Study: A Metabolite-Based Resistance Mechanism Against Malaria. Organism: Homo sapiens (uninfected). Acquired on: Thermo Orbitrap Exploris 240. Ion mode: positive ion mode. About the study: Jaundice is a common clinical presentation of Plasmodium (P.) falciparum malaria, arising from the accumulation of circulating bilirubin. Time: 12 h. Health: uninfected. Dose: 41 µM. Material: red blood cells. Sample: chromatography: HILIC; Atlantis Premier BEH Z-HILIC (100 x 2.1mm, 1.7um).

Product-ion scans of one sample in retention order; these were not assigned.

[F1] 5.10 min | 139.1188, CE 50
m/z:
92.1101 47.0532 139.1193 46.0642
rel_int:
100 13 5 4

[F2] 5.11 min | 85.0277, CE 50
m/z:
85.0283 57.0335 75.4582 66.2152 42.5880
rel_int:
100 12 5 4 4

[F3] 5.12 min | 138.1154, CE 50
m/z:
91.1068 92.1100 47.0533
rel_int:
100 34 10

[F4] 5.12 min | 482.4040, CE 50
m/z:
89.0600 67.7547 207.5979 172.1435 170.3972 128.3630 73.1111
rel_int:
100 47 46 44 43 41 40

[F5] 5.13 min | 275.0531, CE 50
m/z:
80.3213 62.3633 95.7212
rel_int:
100 97 93

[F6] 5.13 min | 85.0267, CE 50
m/z:
85.0284 57.0335 69.3791 42.5425 54.8666 45.6235 78.1017
rel_int:
100 8 5 5 4 4 4

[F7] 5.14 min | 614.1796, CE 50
m/z:
614.1818 496.1521 555.1689 495.1465 481.1394 433.2577 339.8988 369.2145 281.2361 110.9084
rel_int:
100 79 79 54 15 11 10 9 9 8

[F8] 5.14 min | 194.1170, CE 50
m/z:
194.1183 135.0443 185.4352 94.8441 61.0214 66.7891 145.2648 50.1759 133.5979
rel_int:
100 91 43 41 41 40 38 36 36

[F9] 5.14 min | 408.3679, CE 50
m/z:
85.0284 204.1207 50.9725 195.1250 104.9306 94.0422
rel_int:
100 67 61 60 58 56

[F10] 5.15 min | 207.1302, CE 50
m/z:
85.0286 87.0328 88.0363 86.0316 60.0806
rel_int:
100 70 68 58 30

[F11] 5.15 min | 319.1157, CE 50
m/z:
78.1185 123.8380 55.3082 188.6302 87.2420 77.3085 79.6060
rel_int:
100 84 84 79 79 77 70

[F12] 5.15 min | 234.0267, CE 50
m/z:
112.6114 106.4255 102.0828 229.5718 93.0014 211.8671 67.6706
rel_int:
100 94 90 89 88 87 85

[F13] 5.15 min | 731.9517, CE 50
m/z:
382.4661 440.6548 85.0559 94.0722
rel_int:
100 89 85 76

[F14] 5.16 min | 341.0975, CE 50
m/z:
154.1227 74.0991 168.5113 171.1492
rel_int:
100 49 48 46

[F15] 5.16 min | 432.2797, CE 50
m/z:
79.2555 123.7169 106.6711 83.7181 84.2928 62.1492
rel_int:
100 92 91 86 86 85

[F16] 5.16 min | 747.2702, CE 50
m/z:
616.1765 557.1639 498.1500 497.1442 483.1309 421.2037 657.2072 539.3608
rel_int:
100 71 57 37 13 5 5 4

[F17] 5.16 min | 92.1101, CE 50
m/z:
47.0532 92.1102 46.0642 44.0487 42.0337
rel_int:
100 67 55 24 18

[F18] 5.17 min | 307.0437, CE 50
m/z:
51.0539 200.1942 160.8063 298.2146
rel_int:
100 89 83 79

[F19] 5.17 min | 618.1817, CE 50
m/z:
501.1375 560.1552 500.1499 477.1478 227.9736
rel_int:
100 36 19 16 14

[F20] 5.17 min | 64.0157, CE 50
m/z:
60.1881 44.8321 43.5736 59.0787 57.1588 52.9170 54.3983 60.4982 59.4711 48.0811 47.4434 60.2946 49.9007 48.1121 44.1702 48.1358 52.1119 43.4062 46.2153 47.9472 52.0488
rel_int:
100 93 88 82 80 80 79 79 78 78 77 77 77 77 73 73 72 72 71 68 64

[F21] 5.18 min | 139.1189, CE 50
m/z:
92.1101 47.0531 139.1194 46.0642
rel_int:
100 12 5 5

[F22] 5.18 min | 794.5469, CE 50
m/z:
552.3308 440.2048 496.2699 286.1335
rel_int:
100 74 67 62

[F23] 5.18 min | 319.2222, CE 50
m/z:
95.0604 128.3266 61.6185 69.4300 82.6074 66.3836
rel_int:
100 92 86 83 82 81

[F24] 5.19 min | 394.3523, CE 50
m/z:
160.9042 94.4867 156.7538
rel_int:
100 97 85

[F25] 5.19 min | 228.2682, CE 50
m/z:
228.2684 383.6322 1112.9972
rel_int:
100 43 41

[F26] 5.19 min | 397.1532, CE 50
m/z:
77.0618 323.3491 130.1127 86.0380
rel_int:
100 91 90 83

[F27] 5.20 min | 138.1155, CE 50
m/z:
91.1068 92.1101 91.1133 47.0531 92.9688
rel_int:
100 35 14 13 8

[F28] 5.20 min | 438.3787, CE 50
m/z:
89.0598 100.0559 93.9764 86.1387 54.4027 118.5222 190.6908 158.6018 60.4799 91.6830
rel_int:
100 60 54 53 53 48 46 45 44 44

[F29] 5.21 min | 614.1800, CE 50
m/z:
614.1812 496.1539 555.1689 495.1479 481.1337 121.8308 342.3884 99.9163
rel_int:
100 90 73 54 25 14 11 11

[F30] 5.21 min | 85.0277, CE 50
m/z:
85.0283 57.0335 55.7219 61.8147 61.5397 57.1507 64.8430 79.3509
rel_int:
100 9 4 4 4 4 4 4

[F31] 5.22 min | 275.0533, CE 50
m/z:
96.4326 118.5513 129.8351
rel_int:
100 85 82

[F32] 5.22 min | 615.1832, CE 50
m/z:
497.1567 615.1887 556.1760 496.1476
rel_int:
100 99 86 64

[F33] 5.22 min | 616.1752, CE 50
m/z:
616.1758 498.1496 557.1628 497.1420 483.1258 482.1191 468.1011 467.0966 496.1335 481.1108 471.1245 469.1108 497.2363
rel_int:
100 78 77 45 15 8 5 3 3 2 2 2 2

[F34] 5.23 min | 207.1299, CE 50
m/z:
85.0283 87.0329 86.0319 88.0361
rel_int:
100 98 81 70

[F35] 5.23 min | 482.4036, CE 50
m/z:
89.0596 255.2990 68.8899 147.7433 192.5301
rel_int:
100 42 40 40 38

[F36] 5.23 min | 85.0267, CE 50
m/z:
85.0283 53.7275 77.2169 57.0337 55.5635
rel_int:
100 5 5 5 4

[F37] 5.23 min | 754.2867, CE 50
m/z:
616.1842 498.1432 439.0692 616.7303
rel_int:
100 97 88 82

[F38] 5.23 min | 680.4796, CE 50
m/z:
313.8703 394.2061 141.0531 330.8680
rel_int:
100 94 91 88

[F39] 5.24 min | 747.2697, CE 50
m/z:
616.1778 557.1634 498.1489 497.1411 483.1266 567.9380 402.2266 441.1856 103.9114
rel_int:
100 87 64 38 11 9 9 8 8

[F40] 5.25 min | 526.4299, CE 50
m/z:
89.0599 273.1863 122.9137 155.1100 519.3530 101.0928
rel_int:
100 87 83 73 72 72

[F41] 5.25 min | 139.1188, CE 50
m/z:
92.1101 47.0532 139.1219 46.0642 74.0865 121.0396
rel_int:
100 13 8 5 3 2

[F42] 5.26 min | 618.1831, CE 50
m/z:
501.1403 560.1571 500.1299 365.8411 176.0974 411.4655 354.6937 493.4053
rel_int:
100 84 34 28 27 26 26 26

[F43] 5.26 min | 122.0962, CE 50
m/z:
122.0963 81.0449 91.1193 52.9769
rel_int:
100 11 9 8

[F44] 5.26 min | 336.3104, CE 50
m/z:
100.2551 240.6001 65.9431 71.4492
rel_int:
100 94 82 79

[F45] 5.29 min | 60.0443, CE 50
m/z:
60.0443 43.0178 42.0338
rel_int:
100 38 1

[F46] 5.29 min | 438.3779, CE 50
m/z:
89.0598 251.1081 218.0615 72.0290 409.7582
rel_int:
100 77 71 69 67

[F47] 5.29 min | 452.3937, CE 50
m/z:
89.0601 447.1292 60.0071 162.1273
rel_int:
100 62 59 57

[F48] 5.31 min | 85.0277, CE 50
m/z:
85.0283 64.6643 46.6056
rel_int:
100 8 7

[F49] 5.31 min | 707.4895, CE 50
m/z:
413.7373 552.6625 305.1500 704.1307
rel_int:
100 99 87 85

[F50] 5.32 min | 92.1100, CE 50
m/z:
92.1105 47.0533 74.0869 44.0486 46.0644 68.0556 80.9563
rel_int:
100 77 47 28 25 21 20

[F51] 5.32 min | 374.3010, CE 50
m/z:
160.3950 371.7892 172.6840 52.5317
rel_int:
100 92 92 90

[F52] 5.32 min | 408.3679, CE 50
m/z:
99.5678 130.5292 76.5496 130.9450 150.8303 121.5440 96.7590
rel_int:
100 88 85 85 84 78 77

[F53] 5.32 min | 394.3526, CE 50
m/z:
89.0596 119.0626 111.9673 101.9290
rel_int:
100 79 76 74

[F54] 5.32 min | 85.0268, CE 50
m/z:
85.0282 40.8660 75.3949 66.2143 50.2662 62.3680 56.4055 63.6716 61.4570 81.8591 40.6423
rel_int:
100 13 13 13 13 13 12 12 12 11 10

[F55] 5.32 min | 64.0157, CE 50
m/z:
45.2861 54.3894
rel_int:
100 90

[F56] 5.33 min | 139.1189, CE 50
m/z:
92.1102 74.0865 139.1225 47.0531 121.0399
rel_int:
100 12 10 10 2

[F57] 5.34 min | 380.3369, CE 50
m/z:
111.0321 95.8141 118.3206 130.8712 80.7235 58.4803
rel_int:
100 100 78 77 77 76

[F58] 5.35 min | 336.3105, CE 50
m/z:
190.2889 114.3094 155.8984 268.2481 56.0917 159.7649 272.2471
rel_int:
100 92 91 86 85 83 78

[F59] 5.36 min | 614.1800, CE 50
m/z:
614.1771 555.1696 496.1555 495.1494 481.1271 596.2917 113.9401
rel_int:
100 85 61 45 20 17 15

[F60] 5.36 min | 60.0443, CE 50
m/z:
60.0443 43.0178 42.0337
rel_int:
100 35 1
